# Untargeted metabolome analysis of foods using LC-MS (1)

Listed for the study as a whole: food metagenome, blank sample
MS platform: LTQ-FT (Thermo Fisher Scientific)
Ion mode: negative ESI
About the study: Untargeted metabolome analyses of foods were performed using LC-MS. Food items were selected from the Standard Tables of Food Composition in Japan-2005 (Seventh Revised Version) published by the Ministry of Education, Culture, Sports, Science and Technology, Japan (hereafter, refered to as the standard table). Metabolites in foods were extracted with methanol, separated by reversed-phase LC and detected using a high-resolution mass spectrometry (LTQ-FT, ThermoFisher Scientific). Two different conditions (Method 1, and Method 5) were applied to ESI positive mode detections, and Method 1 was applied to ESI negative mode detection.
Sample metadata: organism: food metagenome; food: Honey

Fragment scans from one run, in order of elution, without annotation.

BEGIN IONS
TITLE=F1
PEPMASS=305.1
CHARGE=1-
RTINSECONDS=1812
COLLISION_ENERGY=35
100.9 27
113.0 56
124.9 40
143.0 96
161.1 52
179.0 28
185.0 22
197.1 20
215.1 43
233.0 27
245.0 27
261.2 31
275.0 37
287.0 100
END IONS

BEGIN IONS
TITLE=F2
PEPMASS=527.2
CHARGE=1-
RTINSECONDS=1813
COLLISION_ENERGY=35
203.0 42
221.2 8
225.2 7
245.1 21
267.1 6
347.2 100
365.3 82
407.2 11
437.1 14
437.7 9
467.2 7
467.9 10
483.4 10
509.2 19
END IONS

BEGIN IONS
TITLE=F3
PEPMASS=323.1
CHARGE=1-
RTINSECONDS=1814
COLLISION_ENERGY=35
100.9 20
112.9 28
119.0 7
143.0 23
160.9 100
179.0 19
203.1 10
215.1 6
221.1 15
233.0 73
235.1 8
277.1 34
293.1 7
305.1 42
END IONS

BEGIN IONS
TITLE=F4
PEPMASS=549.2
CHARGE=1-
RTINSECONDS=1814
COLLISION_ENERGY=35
503.2 100
END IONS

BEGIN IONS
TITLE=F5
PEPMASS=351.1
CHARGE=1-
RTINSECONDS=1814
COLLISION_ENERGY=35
305.1 100
END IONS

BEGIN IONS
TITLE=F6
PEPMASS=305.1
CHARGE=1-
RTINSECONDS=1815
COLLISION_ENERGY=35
113.0 46
125.0 44
143.0 74
161.0 47
179.0 21
184.9 16
197.0 24
215.0 44
245.2 21
259.0 43
261.1 30
275.1 58
277.2 24
287.1 100
END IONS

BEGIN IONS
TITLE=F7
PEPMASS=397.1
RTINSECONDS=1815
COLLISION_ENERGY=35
307.0 4
323.1 100
351.1 84
353.2 5
END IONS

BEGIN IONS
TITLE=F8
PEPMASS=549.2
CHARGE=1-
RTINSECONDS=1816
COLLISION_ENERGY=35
503.3 100
END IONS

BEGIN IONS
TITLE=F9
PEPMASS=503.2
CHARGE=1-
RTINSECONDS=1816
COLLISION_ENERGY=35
161.1 31
179.0 63
221.1 13
262.9 17
323.1 100
341.2 42
390.7 10
413.1 25
443.2 20
456.7 11
457.4 8
467.3 13
485.3 18
493.9 10
END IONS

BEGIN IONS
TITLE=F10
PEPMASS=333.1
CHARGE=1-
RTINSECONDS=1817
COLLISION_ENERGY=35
287.1 100
END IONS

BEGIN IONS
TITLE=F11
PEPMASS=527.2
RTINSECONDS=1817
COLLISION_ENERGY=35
179.1 10
203.1 26
275.1 10
285.2 14
287.0 11
329.0 13
347.2 100
365.2 67
437.2 27
455.2 10
467.2 11
481.3 13
483.3 9
509.3 17
END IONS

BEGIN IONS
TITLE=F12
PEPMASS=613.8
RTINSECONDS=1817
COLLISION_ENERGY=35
433.2 78
450.5 40
451.3 78
498.1 56
522.6 55
523.5 41
524.4 44
532.7 59
553.2 44
567.3 100
577.4 53
578.4 40
595.2 96
596.2 57
END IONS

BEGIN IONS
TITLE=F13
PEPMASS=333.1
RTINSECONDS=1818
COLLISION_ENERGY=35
287.1 100
END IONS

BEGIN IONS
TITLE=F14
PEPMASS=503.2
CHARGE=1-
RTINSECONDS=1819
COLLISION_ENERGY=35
161.0 22
179.0 63
221.1 34
262.8 15
280.8 12
323.1 100
341.2 38
364.9 7
405.3 10
407.3 9
413.0 21
443.3 21
473.1 17
485.2 21
END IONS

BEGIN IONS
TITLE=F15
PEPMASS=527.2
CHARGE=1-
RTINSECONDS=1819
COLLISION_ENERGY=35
203.1 23
245.2 8
267.2 13
287.0 11
303.2 9
329.0 5
347.1 100
365.3 46
407.1 5
437.2 21
455.2 10
467.2 9
491.0 7
509.3 26
END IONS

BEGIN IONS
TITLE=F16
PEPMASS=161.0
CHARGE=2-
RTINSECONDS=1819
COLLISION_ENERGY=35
72.9 18
74.9 11
82.8 13
84.9 11
86.8 15
88.9 30
96.9 23
100.9 18
112.9 100
117.0 19
131.0 55
133.0 16
142.4 13
143.1 13
END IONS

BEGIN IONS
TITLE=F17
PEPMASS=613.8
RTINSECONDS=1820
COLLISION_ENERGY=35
416.1 25
433.0 35
451.1 100
452.4 56
473.3 58
499.1 29
523.4 43
532.3 33
540.3 26
567.2 42
569.3 30
586.2 35
595.2 99
596.4 24
END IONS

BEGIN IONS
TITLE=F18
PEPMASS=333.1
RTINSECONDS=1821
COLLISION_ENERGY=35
243.1 4
287.1 100
END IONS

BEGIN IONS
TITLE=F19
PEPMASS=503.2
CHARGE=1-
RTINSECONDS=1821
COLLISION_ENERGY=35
160.9 38
179.0 51
220.9 20
263.1 24
323.1 100
331.3 14
341.1 38
347.5 18
367.2 16
383.3 21
413.1 28
442.8 18
457.0 26
485.1 30
END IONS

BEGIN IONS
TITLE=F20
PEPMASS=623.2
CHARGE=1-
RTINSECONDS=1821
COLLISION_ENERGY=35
262.9 13
279.1 11
341.2 12
383.1 100
425.3 8
443.1 88
460.2 10
461.3 86
502.8 19
532.2 31
533.3 26
556.6 9
604.2 13
605.3 18
END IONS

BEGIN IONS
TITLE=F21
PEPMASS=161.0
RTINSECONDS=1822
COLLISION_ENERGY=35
70.9 23
74.8 11
83.0 14
87.0 14
88.9 52
97.1 43
99.1 16
100.9 57
113.0 59
117.1 19
131.0 100
133.0 32
141.0 12
142.9 63
END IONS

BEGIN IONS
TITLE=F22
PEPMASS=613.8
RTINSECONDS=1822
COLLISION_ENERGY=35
387.5 27
434.2 23
451.2 41
452.2 33
523.0 59
524.1 45
527.2 30
535.4 45
567.4 57
570.4 36
577.2 31
584.5 33
594.9 100
604.2 26
END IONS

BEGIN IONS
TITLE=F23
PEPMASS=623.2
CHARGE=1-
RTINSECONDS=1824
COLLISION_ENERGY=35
221.1 11
263.0 7
299.3 8
383.1 100
443.3 63
460.3 20
461.3 50
532.4 55
533.4 13
538.4 9
544.4 7
592.5 7
604.3 17
605.3 14
END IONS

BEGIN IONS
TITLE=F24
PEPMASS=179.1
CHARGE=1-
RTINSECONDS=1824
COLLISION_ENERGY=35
85.9 12
88.9 10
89.9 36
113.8 21
119.2 17
120.0 21
122.0 8
125.9 14
136.0 100
143.9 33
149.1 9
149.8 15
162.0 56
163.1 19
END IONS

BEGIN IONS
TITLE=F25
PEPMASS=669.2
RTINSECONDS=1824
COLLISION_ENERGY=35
409.1 22
420.7 15
489.1 85
501.3 14
507.3 100
549.2 20
573.2 13
579.2 47
607.2 23
609.2 17
623.2 56
625.2 19
639.5 33
645.6 20
END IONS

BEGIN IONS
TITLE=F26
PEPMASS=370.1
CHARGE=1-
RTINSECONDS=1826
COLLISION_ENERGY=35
323.1 19
324.2 100
END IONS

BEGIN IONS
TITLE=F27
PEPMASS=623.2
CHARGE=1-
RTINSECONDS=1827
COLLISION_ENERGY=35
179.1 5
221.1 15
299.2 7
383.2 100
407.5 4
443.2 61
460.4 6
461.3 62
485.3 5
503.6 7
532.3 26
533.2 16
562.2 6
604.2 8
END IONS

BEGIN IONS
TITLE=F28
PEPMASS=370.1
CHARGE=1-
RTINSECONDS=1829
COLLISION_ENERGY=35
323.2 52
324.2 100
END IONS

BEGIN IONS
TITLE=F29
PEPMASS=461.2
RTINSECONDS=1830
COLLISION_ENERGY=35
135.0 40
143.1 13
160.9 14
179.0 41
209.2 14
221.1 48
297.1 17
299.2 44
315.2 100
341.3 15
371.3 37
415.3 14
442.3 29
443.3 17
END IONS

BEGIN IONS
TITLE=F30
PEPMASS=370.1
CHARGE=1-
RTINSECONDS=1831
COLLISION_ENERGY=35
323.1 36
324.2 100
END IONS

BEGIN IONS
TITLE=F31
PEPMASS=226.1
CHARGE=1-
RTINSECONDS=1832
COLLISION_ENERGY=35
179.1 27
180.1 100
END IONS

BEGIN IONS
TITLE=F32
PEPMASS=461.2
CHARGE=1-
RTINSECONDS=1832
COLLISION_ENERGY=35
134.9 44
179.0 23
221.2 35
297.2 23
298.1 10
299.2 22
315.1 100
323.2 10
370.1 18
371.2 12
401.1 15
417.2 11
442.4 15
443.3 18
END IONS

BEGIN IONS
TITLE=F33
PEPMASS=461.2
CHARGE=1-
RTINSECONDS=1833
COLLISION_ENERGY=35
135.0 44
160.9 14
179.0 21
221.1 48
297.1 19
298.3 19
299.1 33
315.2 100
341.1 12
370.4 35
371.2 22
401.2 23
415.4 23
443.1 11
END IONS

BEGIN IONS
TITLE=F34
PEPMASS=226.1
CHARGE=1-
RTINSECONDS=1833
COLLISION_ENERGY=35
179.0 25
180.0 100
182.2 6
207.9 7
END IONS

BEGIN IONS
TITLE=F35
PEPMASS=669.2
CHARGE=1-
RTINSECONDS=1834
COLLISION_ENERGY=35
345.4 59
463.3 39
489.1 100
507.4 35
549.3 47
579.4 66
589.5 63
591.3 80
610.1 44
623.3 65
625.5 72
650.2 44
654.2 51
659.6 39
END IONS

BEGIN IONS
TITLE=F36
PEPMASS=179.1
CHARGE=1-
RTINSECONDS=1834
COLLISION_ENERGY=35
88.9 84
89.9 14
119.0 18
119.9 17
125.9 11
134.2 12
136.0 17
138.2 12
144.0 18
150.4 12
151.4 17
152.1 17
162.0 100
163.1 13
END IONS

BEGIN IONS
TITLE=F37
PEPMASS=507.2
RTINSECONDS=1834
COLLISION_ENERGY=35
327.1 18
331.2 9
344.0 9
345.1 19
387.1 19
399.2 12
417.2 48
418.8 8
447.2 27
459.2 8
461.3 100
487.7 12
489.3 96
498.4 9
END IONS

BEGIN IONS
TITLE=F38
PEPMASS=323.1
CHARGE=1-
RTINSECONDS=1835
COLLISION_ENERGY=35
101.0 27
113.0 31
143.0 30
161.0 100
167.1 8
178.9 17
203.0 13
221.1 19
233.0 83
235.1 9
275.1 10
277.2 26
293.1 10
305.1 47
END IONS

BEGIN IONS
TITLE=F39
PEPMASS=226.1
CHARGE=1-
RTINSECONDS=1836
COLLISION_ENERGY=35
178.8 15
179.9 100
182.2 16
END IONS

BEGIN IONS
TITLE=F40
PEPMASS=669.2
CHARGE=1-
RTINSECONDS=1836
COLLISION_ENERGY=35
329.2 40
418.3 37
458.2 91
488.5 63
489.4 40
506.2 51
507.5 83
551.6 35
569.9 57
579.2 100
623.3 67
624.7 51
625.4 81
651.1 53
END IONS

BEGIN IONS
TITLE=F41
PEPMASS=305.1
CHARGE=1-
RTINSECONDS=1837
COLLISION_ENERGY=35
100.9 24
112.9 34
124.9 41
143.0 91
155.1 22
161.0 44
197.0 20
214.9 62
245.2 27
259.1 39
260.9 23
275.1 32
277.2 22
287.2 100
END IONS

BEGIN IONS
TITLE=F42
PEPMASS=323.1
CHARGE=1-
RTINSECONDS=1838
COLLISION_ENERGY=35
100.9 24
112.9 33
125.0 7
143.0 29
160.9 100
179.0 21
203.1 10
221.0 15
233.1 81
235.1 10
275.2 7
277.2 31
293.2 7
305.2 49
END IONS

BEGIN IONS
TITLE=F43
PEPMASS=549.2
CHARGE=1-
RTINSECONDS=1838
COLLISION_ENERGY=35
503.3 100
END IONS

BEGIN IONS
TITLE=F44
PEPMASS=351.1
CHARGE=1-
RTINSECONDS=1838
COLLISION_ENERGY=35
305.0 100
END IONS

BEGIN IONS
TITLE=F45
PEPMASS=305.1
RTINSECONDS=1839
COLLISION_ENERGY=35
100.9 21
113.0 23
124.9 59
143.0 96
161.0 42
179.0 30
197.0 27
215.1 35
233.0 27
245.2 27
261.0 30
274.9 37
277.1 31
287.2 100
END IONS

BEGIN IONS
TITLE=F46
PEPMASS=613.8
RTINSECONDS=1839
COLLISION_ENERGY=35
271.1 42
433.1 35
451.2 52
498.5 40
505.3 28
523.3 100
532.7 26
539.2 35
552.7 37
553.5 38
569.3 53
570.4 34
595.2 62
596.2 27
END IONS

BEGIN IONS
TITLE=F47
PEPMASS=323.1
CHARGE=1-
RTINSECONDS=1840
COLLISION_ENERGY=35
101.0 25
113.0 27
124.9 7
143.0 30
161.0 100
179.1 16
203.0 14
221.1 17
233.0 73
235.1 10
263.0 7
275.1 7
277.1 26
305.1 39
END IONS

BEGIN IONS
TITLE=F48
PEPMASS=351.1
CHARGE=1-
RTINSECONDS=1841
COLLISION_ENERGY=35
305.1 100
END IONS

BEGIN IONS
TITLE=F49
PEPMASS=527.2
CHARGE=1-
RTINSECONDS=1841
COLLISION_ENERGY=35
203.1 62
267.2 9
275.1 18
287.2 5
329.2 14
347.2 73
365.1 100
366.1 5
437.2 6
455.1 8
467.1 5
482.2 5
509.3 16
510.3 9
END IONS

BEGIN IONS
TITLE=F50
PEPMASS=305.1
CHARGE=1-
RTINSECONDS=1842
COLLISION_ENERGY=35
112.9 37
124.9 36
127.1 15
143.0 68
155.0 28
158.9 15
161.0 39
197.1 23
215.1 35
245.0 24
259.0 36
275.2 28
277.1 22
287.2 100
END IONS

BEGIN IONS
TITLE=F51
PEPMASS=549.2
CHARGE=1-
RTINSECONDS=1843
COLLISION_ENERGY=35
503.2 100
END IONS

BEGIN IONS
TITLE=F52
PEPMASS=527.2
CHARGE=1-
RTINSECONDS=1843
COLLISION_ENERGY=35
179.1 5
203.2 40
275.1 10
285.0 6
329.2 7
347.2 48
365.1 100
436.9 7
455.2 7
509.3 16
END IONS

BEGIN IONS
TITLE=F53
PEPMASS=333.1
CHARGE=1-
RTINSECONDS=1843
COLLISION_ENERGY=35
170.9 6
287.2 100
315.2 6
END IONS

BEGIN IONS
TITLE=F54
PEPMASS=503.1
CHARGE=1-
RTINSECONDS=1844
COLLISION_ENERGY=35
161.0 27
179.0 100
221.1 26
262.9 19
281.0 9
322.7 25
323.3 53
341.2 32
412.9 9
443.4 7
457.0 23
459.5 8
484.9 28
488.5 9
END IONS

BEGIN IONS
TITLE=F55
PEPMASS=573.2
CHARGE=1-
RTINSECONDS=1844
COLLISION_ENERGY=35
393.2 4
527.4 100
END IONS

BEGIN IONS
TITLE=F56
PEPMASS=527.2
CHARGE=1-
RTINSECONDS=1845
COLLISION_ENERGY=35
203.1 59
245.1 22
275.0 13
285.2 6
329.2 17
330.9 6
347.1 100
365.2 85
436.8 19
437.4 7
455.3 14
467.1 8
473.4 7
509.2 17
END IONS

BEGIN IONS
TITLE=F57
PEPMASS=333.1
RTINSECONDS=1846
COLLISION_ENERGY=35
171.1 5
208.9 4
287.1 100
END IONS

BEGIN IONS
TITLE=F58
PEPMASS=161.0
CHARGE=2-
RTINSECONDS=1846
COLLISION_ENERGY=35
70.9 10
72.9 5
83.0 17
86.9 12
88.9 18
97.0 12
101.0 44
112.9 100
114.9 8
117.0 5
125.0 10
131.0 41
133.0 12
143.0 41
END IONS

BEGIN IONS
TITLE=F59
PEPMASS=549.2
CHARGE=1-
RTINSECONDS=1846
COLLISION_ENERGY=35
388.3 8
460.1 10
489.3 5
492.4 4
503.2 9
504.3 100
506.2 6
END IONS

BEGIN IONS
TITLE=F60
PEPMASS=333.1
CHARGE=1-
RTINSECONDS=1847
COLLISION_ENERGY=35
161.0 4
171.0 7
287.0 100
END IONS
